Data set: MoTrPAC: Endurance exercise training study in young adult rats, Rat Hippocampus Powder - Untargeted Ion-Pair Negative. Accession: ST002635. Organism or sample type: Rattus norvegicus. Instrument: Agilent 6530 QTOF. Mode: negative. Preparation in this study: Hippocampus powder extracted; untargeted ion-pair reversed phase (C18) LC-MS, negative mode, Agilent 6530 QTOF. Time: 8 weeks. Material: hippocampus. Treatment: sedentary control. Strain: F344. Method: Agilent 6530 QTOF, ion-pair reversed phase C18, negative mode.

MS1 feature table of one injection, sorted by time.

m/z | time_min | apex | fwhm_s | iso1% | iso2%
1152.163 | 15.37 | 4.7e3 | 10 | 38 | 12
461.291 | 15.37 | 4.1e3 | 6 | 37 | -
484.364 | 15.37 | 3.6e3 | 6 | 25 | -
742.270 | 15.37 | 2.7e3 | 5 | - | -
321.210 | 15.37 | 2.2e3 | 6 | - | -
1152.627 | 15.37 | 2.1e3 | 5 | 72 | -
569.343 | 15.37 | 2.1e3 | 8 | - | -
487.341 | 15.37 | 1.8e3 | 7 | 43 | -
667.625 | 15.37 | 1.7e3 | 23 | - | -
1068.654 | 15.37 | 1.5e3 | 7 | - | -
827.251 | 15.37 | 1.5e3 | 5 | - | -
161.093 | 15.37 | 1.5e3 | 8 | - | -
205.083 | 15.37 | 1.3e3 | 14 | - | -
405.224 | 15.37 | 1.2e3 | 4 | - | -
973.627 | 15.38 | 5.7e3 | 5 | 63 | 21
1030.353 | 15.38 | 4.0e3 | 9 | 52 | 24
1058.603 | 15.38 | 3.0e3 | 6 | 68 | -
544.283 | 15.38 | 2.3e3 | 16 | - | -
1143.582 | 15.38 | 1.7e3 | 8 | 53 | -
1052.331 | 15.38 | 1.6e3 | 8 | 45 | -
339.231 | 15.38 | 1.3e3 | 5 | - | -
1163.647 | 15.40 | 6.2e3 | 8 | 73 | 21
648.250 | 15.40 | 5.5e3 | 5 | - | -
818.205 | 15.40 | 2.6e3 | 5 | 32 | -
421.237 | 15.40 | 2.5e3 | 5 | - | -
903.182 | 15.40 | 2.0e3 | 4 | - | -
988.161 | 15.40 | 1.7e3 | 8 | 37 | -
1071.681 | 15.40 | 1.5e3 | 5 | 63 | -
1073.136 | 15.40 | 1.2e3 | 5 | - | -
560.301 | 15.42 | 6.0e3 | 5 | 40 | -
1084.620 | 15.42 | 3.7e3 | 5 | 45 | -
1075.694 | 15.42 | 3.6e3 | 7 | - | -
613.288 | 15.42 | 3.5e3 | 7 | 36 | -
750.318 | 15.42 | 3.4e3 | 6 | 42 | -
733.227 | 15.42 | 3.1e3 | 7 | 46 | -
524.312 | 15.42 | 2.6e3 | 5 | 28 | -
1169.598 | 15.42 | 2.2e3 | 5 | 60 | -
556.312 | 15.42 | 1.7e3 | 7 | - | -
610.315 | 15.42 | 1.6e3 | 4 | - | -
698.264 | 15.42 | 1.4e3 | 6 | - | -
1160.672 | 15.42 | 1.2e3 | 4 | 67 | -
1101.709 | 15.43 | 4.4e3 | 5 | 62 | -
747.342 | 15.43 | 3.4e3 | 6 | 34 | -
506.325 | 15.43 | 3.4e3 | 5 | - | -
744.368 | 15.43 | 2.1e3 | 6 | 42 | -
631.494 | 15.43 | 1.9e3 | 4 | - | -
835.297 | 15.43 | 1.8e3 | 7 | - | -
748.549 | 15.43 | 1.8e3 | 7 | 70 | -
1050.663 | 15.43 | 1.7e3 | 3 | - | -
729.385 | 15.43 | 1.6e3 | 7 | - | -
832.319 | 15.43 | 1.4e3 | 6 | 35 | -
498.248 | 15.43 | 1.4e3 | 8 | - | -
390.312 | 15.43 | 1.3e3 | 23 | - | -
1178.179 | 15.45 | 5.9e3 | 8 | 32 | 15
774.566 | 15.45 | 5.4e3 | 6 | 48 | 21
630.377 | 15.45 | 4.4e3 | 7 | 36 | -
335.221 | 15.45 | 3.4e3 | 8 | - | -
395.248 | 15.45 | 2.5e3 | 6 | - | -
420.198 | 15.45 | 2.0e3 | 5 | - | -
435.253 | 15.45 | 1.8e3 | 10 | - | -
457.400 | 15.45 | 1.5e3 | 5 | - | -
529.429 | 15.45 | 1.5e3 | 11 | - | -
783.242 | 15.45 | 1.2e3 | 9 | - | -
933.558 | 15.47 | 3.5e3 | 5 | 49 | -
338.196 | 15.47 | 3.5e3 | 9 | - | -
511.305 | 15.47 | 3.2e3 | 6 | - | -
821.435 | 15.47 | 2.5e3 | 7 | 55 | -
984.997 | 15.47 | 2.4e3 | 12 | - | -
573.240 | 15.47 | 1.4e3 | 6 | - | -
930.582 | 15.47 | 1.4e3 | 6 | - | -
846.533 | 15.47 | 1.3e3 | 7 | - | -
417.225 | 15.47 | 1.3e3 | 5 | - | -
491.240 | 15.48 | 4.2e3 | 6 | 34 | -
497.189 | 15.48 | 3.1e3 | 5 | 36 | -
603.440 | 15.48 | 3.0e3 | 4 | 37 | -
509.145 | 15.48 | 1.9e3 | 5 | - | -
576.218 | 15.48 | 1.8e3 | 5 | - | -
570.331 | 15.48 | 1.3e3 | 21 | - | -
1049.501 | 15.48 | 1.2e3 | 8 | 56 | -
984.153 | 15.50 | 2.8e3 | 4 | - | -
640.347 | 15.52 | 6.2e3 | 6 | 46 | -
769.276 | 15.52 | 6.1e3 | 5 | 27 | -
854.253 | 15.52 | 4.8e3 | 4 | - | -
681.324 | 15.52 | 3.8e3 | 5 | 35 | -
939.230 | 15.52 | 3.0e3 | 6 | 41 | -
1109.187 | 15.52 | 2.2e3 | 5 | - | -
1194.163 | 15.52 | 2.1e3 | 6 | - | -
1024.208 | 15.52 | 2.1e3 | 6 | - | -
681.372 | 15.52 | 1.8e3 | 7 | - | -
725.325 | 15.52 | 1.7e3 | 5 | - | -
241.217 | 15.52 | 1.3e3 | 4 | - | -
447.253 | 15.52 | 1.2e3 | 6 | - | -
653.455 | 15.53 | 5.5e3 | 4 | 48 | -
518.287 | 15.53 | 2.0e3 | 5 | - | -
483.300 | 15.53 | 1.4e3 | 6 | - | -
606.239 | 15.55 | 4.6e3 | 6 | 26 | -
691.216 | 15.55 | 4.4e3 | 7 | - | -
776.193 | 15.55 | 3.5e3 | 5 | 25 | -
861.172 | 15.55 | 3.2e3 | 5 | - | -
1031.126 | 15.55 | 2.3e3 | 5 | 34 | -
946.149 | 15.55 | 2.3e3 | 5 | - | -
1116.105 | 15.55 | 2.2e3 | 6 | 28 | -
579.439 | 15.55 | 2.0e3 | 6 | - | -
537.320 | 15.55 | 1.5e3 | 4 | - | -
982.023 | 15.55 | 1.3e3 | 18 | - | -
1049.842 | 15.55 | 1.2e3 | 6 | - | -
558.262 | 15.57 | 4.4e3 | 5 | - | -
762.506 | 15.57 | 2.9e3 | 4 | - | -
640.169 | 15.57 | 2.7e3 | 6 | - | -
637.195 | 15.57 | 2.6e3 | 7 | 25 | -
634.219 | 15.57 | 2.4e3 | 7 | - | -
883.544 | 15.57 | 1.9e3 | 5 | - | -
909.559 | 15.57 | 1.7e3 | 7 | 82 | -
643.144 | 15.57 | 1.7e3 | 6 | - | -
726.392 | 15.57 | 1.7e3 | 7 | - | -
725.146 | 15.57 | 1.7e3 | 5 | - | -
643.238 | 15.57 | 1.4e3 | 5 | - | -
728.216 | 15.57 | 1.2e3 | 5 | - | -
552.217 | 15.58 | 6.3e3 | 6 | 27 | -
485.144 | 15.58 | 6.3e3 | 7 | 22 | 46
796.436 | 15.58 | 6.1e3 | 4 | 37 | -
555.191 | 15.58 | 5.3e3 | 6 | 40 | -
558.167 | 15.58 | 4.8e3 | 6 | 23 | -
631.258 | 15.58 | 4.6e3 | 5 | - | -
549.243 | 15.58 | 4.1e3 | 8 | 28 | -
1037.681 | 15.58 | 3.3e3 | 4 | 73 | -
541.327 | 15.58 | 3.1e3 | 8 | - | -
1040.660 | 15.58 | 3.0e3 | 4 | 78 | -
793.460 | 15.58 | 3.0e3 | 4 | - | -
881.414 | 15.58 | 2.8e3 | 4 | 38 | -
632.467 | 15.58 | 2.6e3 | 5 | - | -
782.569 | 15.58 | 2.1e3 | 4 | 55 | -
801.214 | 15.58 | 2.0e3 | 5 | - | -
884.388 | 15.58 | 2.0e3 | 4 | - | -
339.204 | 15.58 | 1.9e3 | 12 | - | -
538.350 | 15.58 | 1.7e3 | 7 | 57 | -
728.393 | 15.58 | 1.3e3 | 4 | - | -
1056.150 | 15.58 | 1.2e3 | 5 | - | -
609.277 | 15.60 | 4.3e3 | 6 | 32 | -
716.235 | 15.60 | 2.4e3 | 6 | - | -
971.867 | 15.60 | 1.6e3 | 8 | - | -
886.194 | 15.60 | 1.5e3 | 6 | - | -
728.121 | 15.60 | 1.3e3 | 4 | - | -
390.268 | 15.62 | 4.6e3 | 6 | 38 | -
972.869 | 15.62 | 1.8e3 | 7 | - | -
788.522 | 15.63 | 5.7e3 | 4 | 52 | -
873.503 | 15.63 | 2.9e3 | 5 | 31 | -
130.944 | 15.63 | 2.5e3 | 26 | - | -
520.313 | 15.63 | 2.1e3 | 10 | - | -
812.588 | 15.63 | 1.4e3 | 9 | - | -
542.324 | 15.63 | 1.3e3 | 9 | - | -
957.629 | 15.65 | 1.5e3 | 6 | - | -
690.432 | 15.65 | 1.5e3 | 4 | - | -
687.458 | 15.65 | 1.5e3 | 5 | - | -
327.196 | 15.67 | 5.5e3 | 132 | - | -
947.587 | 15.67 | 5.3e3 | 5 | 60 | -
1117.543 | 15.67 | 5.0e3 | 5 | 56 | -
1032.564 | 15.67 | 4.9e3 | 6 | 65 | 28
446.213 | 15.67 | 4.8e3 | 7 | - | -
629.281 | 15.67 | 3.6e3 | 6 | 51 | -
626.306 | 15.67 | 3.1e3 | 6 | - | -
714.258 | 15.67 | 1.8e3 | 7 | 43 | -
711.281 | 15.67 | 1.7e3 | 7 | - | -
983.648 | 15.67 | 1.5e3 | 7 | 76 | -
774.568 | 15.67 | 1.5e3 | 6 | - | -
609.351 | 15.67 | 1.3e3 | 11 | - | -
534.166 | 15.67 | 1.3e3 | 4 | - | -
561.357 | 15.67 | 1.2e3 | 31 | - | -
559.473 | 15.68 | 5.4e3 | 5 | 55 | -
443.240 | 15.68 | 4.4e3 | 6 | 30 | -
568.359 | 15.68 | 4.0e3 | 5 | - | -
449.188 | 15.68 | 2.1e3 | 7 | - | -
528.216 | 15.68 | 2.0e3 | 6 | - | -
663.456 | 15.68 | 1.9e3 | 4 | - | -
494.327 | 15.68 | 1.8e3 | 15 | - | -
461.144 | 15.68 | 1.7e3 | 4 | - | -
595.320 | 15.68 | 1.7e3 | 5 | - | -
765.528 | 15.68 | 1.5e3 | 4 | - | -
370.298 | 15.68 | 1.5e3 | 3 | - | -
450.191 | 15.68 | 1.4e3 | 5 | - | -
610.526 | 15.68 | 1.2e3 | 5 | - | -
564.366 | 15.70 | 4.1e3 | 9 | 29 | -
525.241 | 15.70 | 2.2e3 | 5 | - | -
537.320 | 15.70 | 1.9e3 | 7 | - | -
1154.411 | 15.70 | 1.3e3 | 6 | - | -
438.299 | 15.72 | 2.4e3 | 5 | - | -
998.165 | 15.72 | 2.2e3 | 5 | - | -
626.347 | 15.72 | 1.8e3 | 7 | - | -
737.298 | 15.73 | 1.3e3 | 6 | - | -
822.276 | 15.73 | 1.3e3 | 7 | 40 | -
414.227 | 15.75 | 2.2e3 | 11 | - | -
621.335 | 15.75 | 1.7e3 | 4 | - | -
597.357 | 15.75 | 1.2e3 | 13 | - | -
480.310 | 15.77 | 5.9e3 | 6 | 32 | -
627.433 | 15.77 | 2.9e3 | 6 | 36 | -
565.288 | 15.77 | 2.2e3 | 5 | - | -
650.263 | 15.77 | 1.4e3 | 5 | - | -
805.439 | 15.78 | 5.4e3 | 6 | 67 | -
540.367 | 15.78 | 3.7e3 | 7 | 54 | -
713.298 | 15.78 | 1.8e3 | 6 | - | -
798.275 | 15.78 | 1.6e3 | 10 | 53 | -
883.253 | 15.78 | 1.4e3 | 8 | 40 | -
840.285 | 15.80 | 5.7e3 | 7 | 38 | -
755.308 | 15.80 | 4.7e3 | 7 | 55 | -
925.261 | 15.80 | 4.0e3 | 7 | 43 | -
1010.240 | 15.80 | 3.1e3 | 8 | - | -
1095.217 | 15.80 | 2.7e3 | 7 | 35 | -
1180.192 | 15.80 | 2.4e3 | 7 | - | -
952.402 | 15.80 | 2.4e3 | 6 | 58 | -
664.382 | 15.80 | 1.8e3 | 7 | - | -
667.356 | 15.80 | 1.8e3 | 10 | 67 | -
628.319 | 15.80 | 1.3e3 | 15 | 55 | -
464.313 | 15.82 | 3.6e3 | 7 | - | -
415.308 | 15.82 | 3.5e3 | 5 | - | -
953.042 | 15.82 | 1.7e3 | 19 | - | -
267.233 | 15.82 | 1.4e3 | 6 | - | -
465.319 | 15.83 | 2.3e3 | 7 | - | -
1124.210 | 15.83 | 1.3e3 | 17 | - | -
506.326 | 15.85 | 1.9e3 | 6 | - | -
596.355 | 15.85 | 1.3e3 | 10 | - | -
329.249 | 15.87 | 5.9e3 | 6 | 31 | -
566.383 | 15.87 | 3.1e3 | 9 | - | -
907.528 | 15.87 | 1.3e3 | 19 | - | -
569.358 | 15.88 | 6.2e3 | 7 | 33 | -
824.289 | 15.88 | 2.1e3 | 6 | - | -
567.384 | 15.88 | 2.0e3 | 8 | - | -
390.310 | 15.88 | 2.0e3 | 17 | - | -
654.336 | 15.88 | 1.7e3 | 5 | - | -
610.373 | 15.88 | 1.6e3 | 11 | - | -
608.393 | 15.88 | 1.5e3 | 7 | 37 | -
715.415 | 15.90 | 3.2e3 | 6 | 38 | -
877.499 | 15.90 | 1.7e3 | 5 | 82 | -
1032.368 | 15.90 | 1.3e3 | 11 | 53 | -
611.369 | 15.92 | 2.6e3 | 8 | 49 | -
712.439 | 15.92 | 1.4e3 | 6 | - | -
305.249 | 15.93 | 6.2e3 | 5 | - | -
1122.997 | 15.93 | 1.9e3 | 19 | - | -
390.226 | 15.93 | 1.8e3 | 6 | - | -
387.253 | 15.93 | 1.3e3 | 5 | - | -
491.324 | 15.93 | 1.2e3 | 42 | - | -
552.352 | 15.95 | 4.2e3 | 7 | 37 | -
574.333 | 15.95 | 2.5e3 | 7 | 41 | -
744.288 | 15.95 | 1.5e3 | 5 | - | -
820.220 | 15.97 | 5.9e3 | 6 | 40 | 11
990.174 | 15.97 | 4.9e3 | 6 | 32 | -
562.313 | 15.97 | 4.8e3 | 6 | 42 | -
905.198 | 15.97 | 4.6e3 | 6 | 38 | -
1075.153 | 15.97 | 3.7e3 | 6 | 40 | -
1160.130 | 15.97 | 3.1e3 | 6 | - | -
283.264 | 15.97 | 2.3e3 | 16 | - | -
647.292 | 15.97 | 1.6e3 | 6 | - | -
644.317 | 15.97 | 1.6e3 | 6 | - | -
415.306 | 15.98 | 3.5e3 | 6 | 43 | -
562.355 | 15.98 | 2.7e3 | 7 | - | -
961.626 | 15.98 | 1.3e3 | 4 | - | -
1003.671 | 16.00 | 5.3e3 | 5 | 45 | 20
1088.653 | 16.00 | 2.7e3 | 5 | 63 | 27
789.445 | 16.00 | 2.3e3 | 5 | 56 | -
1173.629 | 16.00 | 1.9e3 | 5 | 76 | 34
834.334 | 16.00 | 1.7e3 | 9 | - | -
543.304 | 16.00 | 1.2e3 | 6 | - | -
749.357 | 16.02 | 3.2e3 | 7 | 38 | -
1105.740 | 16.02 | 2.4e3 | 5 | 58 | -
568.360 | 16.02 | 2.0e3 | 8 | - | -
509.343 | 16.02 | 1.2e3 | 6 | - | -
746.383 | 16.03 | 1.7e3 | 7 | - | -
848.547 | 16.03 | 1.2e3 | 7 | - | -
752.333 | 16.05 | 2.8e3 | 10 | 40 | -
945.576 | 16.05 | 2.3e3 | 5 | 46 | -
508.339 | 16.05 | 2.1e3 | 8 | - | -
504.217 | 16.07 | 4.6e3 | 7 | 29 | -
863.575 | 16.07 | 4.3e3 | 6 | 55 | 25
860.600 | 16.07 | 4.1e3 | 6 | 69 | -
425.188 | 16.07 | 4.1e3 | 8 | 26 | -
506.326 | 16.07 | 3.3e3 | 6 | 43 | -
811.677 | 16.07 | 3.2e3 | 5 | 53 | 23
923.865 | 16.07 | 2.1e3 | 7 | 45 | 41
586.530 | 16.07 | 2.1e3 | 6 | - | -
837.310 | 16.07 | 1.9e3 | 10 | 56 | -
1056.818 | 16.07 | 1.7e3 | 4 | - | -
948.550 | 16.07 | 1.7e3 | 6 | 61 | -
591.302 | 16.07 | 1.5e3 | 6 | - | -
589.197 | 16.07 | 1.5e3 | 5 | - | -
510.165 | 16.07 | 1.4e3 | 7 | - | -
618.432 | 16.08 | 4.7e3 | 6 | 41 | -
700.434 | 16.08 | 2.2e3 | 7 | - | -
697.461 | 16.08 | 1.5e3 | 6 | 46 | -
439.140 | 16.08 | 1.3e3 | 6 | - | -
507.191 | 16.10 | 3.4e3 | 6 | - | -
501.242 | 16.10 | 3.1e3 | 8 | - | -
437.144 | 16.10 | 2.9e3 | 6 | - | -
586.220 | 16.10 | 2.2e3 | 7 | - | -
696.348 | 16.12 | 2.8e3 | 6 | 30 | -
951.278 | 16.12 | 2.3e3 | 8 | 47 | -
781.324 | 16.12 | 1.7e3 | 7 | - | -
608.393 | 16.13 | 6.2e3 | 7 | 36 | 12
866.300 | 16.13 | 2.3e3 | 8 | 35 | -
953.042 | 16.13 | 1.9e3 | 37 | 32 | -
528.473 | 16.13 | 1.5e3 | 5 | - | -
1036.256 | 16.13 | 1.4e3 | 8 | 54 | -
824.610 | 16.13 | 1.3e3 | 19 | - | -
1121.230 | 16.15 | 1.5e3 | 7 | 49 | -
559.471 | 16.17 | 5.3e3 | 6 | - | -
537.489 | 16.17 | 3.5e3 | 7 | 49 | -
669.455 | 16.17 | 1.6e3 | 7 | - | -
732.454 | 16.17 | 1.5e3 | 8 | 57 | -
997.739 | 16.17 | 1.4e3 | 9 | - | -
804.613 | 16.18 | 4.9e3 | 8 | 55 | -
495.299 | 16.18 | 1.6e3 | 11 | - | -
451.204 | 16.20 | 5.8e3 | 7 | 25 | -
413.268 | 16.20 | 4.4e3 | 6 | 34 | -
536.182 | 16.20 | 2.1e3 | 7 | - | -
720.478 | 16.20 | 1.9e3 | 5 | - | -
612.547 | 16.20 | 1.9e3 | 8 | - | -
755.442 | 16.20 | 1.7e3 | 6 | - | -
498.246 | 16.20 | 1.6e3 | 6 | - | -
429.211 | 16.20 | 1.5e3 | 6 | - | -
669.460 | 16.20 | 1.5e3 | 10 | - | -
1082.718 | 16.20 | 1.4e3 | 29 | - | -
749.494 | 16.20 | 1.2e3 | 5 | 72 | -
670.464 | 16.22 | 5.7e3 | 7 | 46 | 18
530.232 | 16.22 | 4.1e3 | 8 | 29 | -
527.257 | 16.22 | 3.6e3 | 6 | 24 | -
533.206 | 16.22 | 3.0e3 | 7 | 40 | -
889.725 | 16.22 | 2.7e3 | 5 | 71 | -
752.467 | 16.22 | 2.0e3 | 6 | 53 | -
717.505 | 16.22 | 2.0e3 | 5 | - | -
615.209 | 16.22 | 1.8e3 | 6 | - | -
612.237 | 16.22 | 1.6e3 | 7 | - | -
618.183 | 16.22 | 1.6e3 | 7 | - | -
465.157 | 16.22 | 1.4e3 | 6 | - | -
949.879 | 16.22 | 1.3e3 | 11 | - | -
651.079 | 16.22 | 1.2e3 | 48 | - | -
463.160 | 16.23 | 3.1e3 | 7 | - | -
611.544 | 16.23 | 2.4e3 | 8 | - | -
423.260 | 16.23 | 1.5e3 | 7 | - | -
950.884 | 16.23 | 1.5e3 | 7 | - | -
494.329 | 16.25 | 1.8e3 | 10 | - | -
1039.231 | 16.25 | 1.2e3 | 20 | - | -
719.248 | 16.30 | 5.1e3 | 7 | 41 | -
804.224 | 16.30 | 4.3e3 | 7 | 26 | -
974.180 | 16.30 | 3.6e3 | 7 | 31 | -
889.203 | 16.30 | 3.6e3 | 7 | 40 | -
546.318 | 16.30 | 3.0e3 | 5 | 41 | -
1144.136 | 16.30 | 2.8e3 | 7 | 34 | -
1059.158 | 16.32 | 2.9e3 | 7 | - | -
418.300 | 16.32 | 1.6e3 | 7 | - | -
762.539 | 16.33 | 3.1e3 | 7 | - | -
910.994 | 16.35 | 1.2e3 | 37 | - | -
490.332 | 16.37 | 2.1e3 | 7 | - | -
569.358 | 16.37 | 1.8e3 | 10 | - | -
629.449 | 16.37 | 1.6e3 | 7 | - | -
732.615 | 16.37 | 1.4e3 | 24 | - | -
1122.996 | 16.38 | 2.5e3 | 33 | - | -
566.101 | 16.38 | 1.6e3 | 20 | - | -
491.326 | 16.38 | 1.3e3 | 12 | - | -
444.316 | 16.40 | 4.6e3 | 6 | 22 | -
492.321 | 16.40 | 2.2e3 | 17 | - | -
954.252 | 16.40 | 1.3e3 | 12 | - | -
506.244 | 16.42 | 1.4e3 | 6 | 44 | -
443.248 | 16.43 | 1.9e3 | 7 | 42 | -
467.287 | 16.43 | 1.6e3 | 8 | - | -
445.369 | 16.43 | 1.4e3 | 4 | - | -
886.573 | 16.43 | 1.3e3 | 28 | - | -
1038.018 | 16.45 | 2.4e3 | 33 | - | -
389.268 | 16.45 | 1.9e3 | 5 | - | -
433.332 | 16.45 | 1.3e3 | 5 | - | -
889.525 | 16.45 | 1.3e3 | 8 | 58 | 61
929.113 | 16.45 | 1.2e3 | 53 | - | -
307.265 | 16.46 | 3.6e3 | 8 | 29 | -
736.056 | 16.46 | 1.2e3 | 17 | - | -
401.899 | 16.48 | 4.8e3 | 34 | - | -
486.876 | 16.48 | 4.5e3 | 52 | - | -
599.368 | 16.48 | 1.4e3 | 10 | - | -
913.588 | 16.48 | 1.3e3 | 9 | 90 | -
392.243 | 16.48 | 1.2e3 | 8 | - | -
580.344 | 16.50 | 1.7e3 | 6 | - | -
357.279 | 16.50 | 1.4e3 | 5 | - | -
861.503 | 16.51 | 3.1e3 | 6 | 71 | 22
828.791 | 16.51 | 1.2e3 | 24 | - | -
1083.023 | 16.53 | 3.0e3 | 8 | 106 | -
269.249 | 16.53 | 2.4e3 | 8 | - | -
1115.502 | 16.53 | 2.0e3 | 9 | 89 | -
141.017 | 16.53 | 1.6e3 | 11 | - | -
494.328 | 16.55 | 1.8e3 | 20 | - | -
1073.008 | 16.56 | 4.1e3 | 7 | 90 | -
868.064 | 16.56 | 1.8e3 | 44 | - | -
1021.495 | 16.56 | 1.7e3 | 18 | - | -
1094.013 | 16.56 | 1.6e3 | 10 | 141 | -
1136.504 | 16.56 | 1.2e3 | 8 | 75 | -
464.316 | 16.60 | 3.3e3 | 8 | - | -
791.585 | 16.61 | 2.2e3 | 13 | - | -
572.312 | 16.61 | 1.3e3 | 14 | - | -
568.397 | 16.61 | 1.3e3 | 7 | 47 | -
824.606 | 16.63 | 2.0e3 | 21 | - | -
748.484 | 16.63 | 1.4e3 | 13 | 47 | -
295.265 | 16.63 | 1.3e3 | 7 | - | -
459.328 | 16.65 | 1.2e3 | 9 | - | -
936.518 | 16.73 | 1.8e3 | 42 | - | -
835.519 | 16.73 | 1.7e3 | 14 | - | -
